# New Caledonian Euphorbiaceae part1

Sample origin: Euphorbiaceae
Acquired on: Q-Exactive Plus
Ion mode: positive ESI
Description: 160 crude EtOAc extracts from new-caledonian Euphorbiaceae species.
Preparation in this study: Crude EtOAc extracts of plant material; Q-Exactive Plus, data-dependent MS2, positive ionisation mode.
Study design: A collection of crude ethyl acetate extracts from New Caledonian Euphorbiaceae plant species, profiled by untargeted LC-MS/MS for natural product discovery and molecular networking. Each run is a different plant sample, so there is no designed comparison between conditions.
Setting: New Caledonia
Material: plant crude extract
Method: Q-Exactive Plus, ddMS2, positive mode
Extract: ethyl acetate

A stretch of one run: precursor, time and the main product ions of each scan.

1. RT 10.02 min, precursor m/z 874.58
strong (>30%): 533.2557 534.2588 535.2621 593.2747 594.2790 595.2828
medium (5-30%): 460.2226 461.2269 462.2338 521.2465 536.2647 592.2695 596.2854
weak (<5%): 459.2188

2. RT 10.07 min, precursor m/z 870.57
strong (>30%): 533.2546 592.2676 593.2755
medium (5-30%): 459.2172 460.2237 519.2382 531.2390
weak (<5%): 492.2527 532.2445

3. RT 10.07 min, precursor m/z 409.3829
strong (>30%): 81.0704 95.0859 107.0857 109.1015 121.1012 123.1168 135.1164 137.1326 149.1325
medium (5-30%): 69.0702 133.1010 161.1325 163.1477 271.2414

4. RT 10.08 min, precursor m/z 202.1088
strong (>30%): 161.0822
medium (5-30%): 93.0452 120.0559 162.0863 179.0928 202.1086
weak (<5%): 79.0296

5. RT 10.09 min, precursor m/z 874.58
strong (>30%): 533.2547 534.2579 535.2607 593.2738 594.2775 595.2812
medium (5-30%): 138.0673 165.0909 460.2220 461.2265 462.2308 536.2635 596.2838
weak (<5%): 520.2421

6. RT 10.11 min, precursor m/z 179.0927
strong (>30%): 137.0821
medium (5-30%): 56.0138 95.0607 97.0400 97.0763 110.0715 136.0869 138.1024 161.0818 162.1026 179.0926

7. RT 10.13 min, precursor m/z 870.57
strong (>30%): 533.2548 592.2681 593.2758
medium (5-30%): 459.2176 460.2247 519.2385 531.2395
weak (<5%): 492.2523 532.2449

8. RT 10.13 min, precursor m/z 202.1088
strong (>30%): 161.0821
medium (5-30%): 120.0557 162.0863 202.1086
weak (<5%): 93.0449 145.1007 179.0925

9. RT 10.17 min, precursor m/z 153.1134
strong (>30%): 95.0608 111.0918 112.0872 136.0867 153.1131
medium (5-30%): 59.0608 68.0499 70.0656 71.0609 85.0765 97.0762 109.0763 110.0716 111.0800

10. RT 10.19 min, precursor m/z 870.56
strong (>30%): 533.2550 592.2682 593.2759
medium (5-30%): 459.2175 460.2245 519.2387 531.2399 532.2447

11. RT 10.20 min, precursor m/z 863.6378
strong (>30%): 315.1932 571.4340 607.3959 863.6372
medium (5-30%): 81.0706 316.1949 572.4391 608.3980
weak (<5%): 77.8747 95.0862 107.0862 133.1020 532.8542 571.3658

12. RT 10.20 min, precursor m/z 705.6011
strong (>30%): 705.6039
medium (5-30%): 495.2686
weak (<5%): 52.0473 56.9191 81.0704 85.0751 93.0703 95.0860 105.0703 109.1018 203.1431 331.2295 439.2068
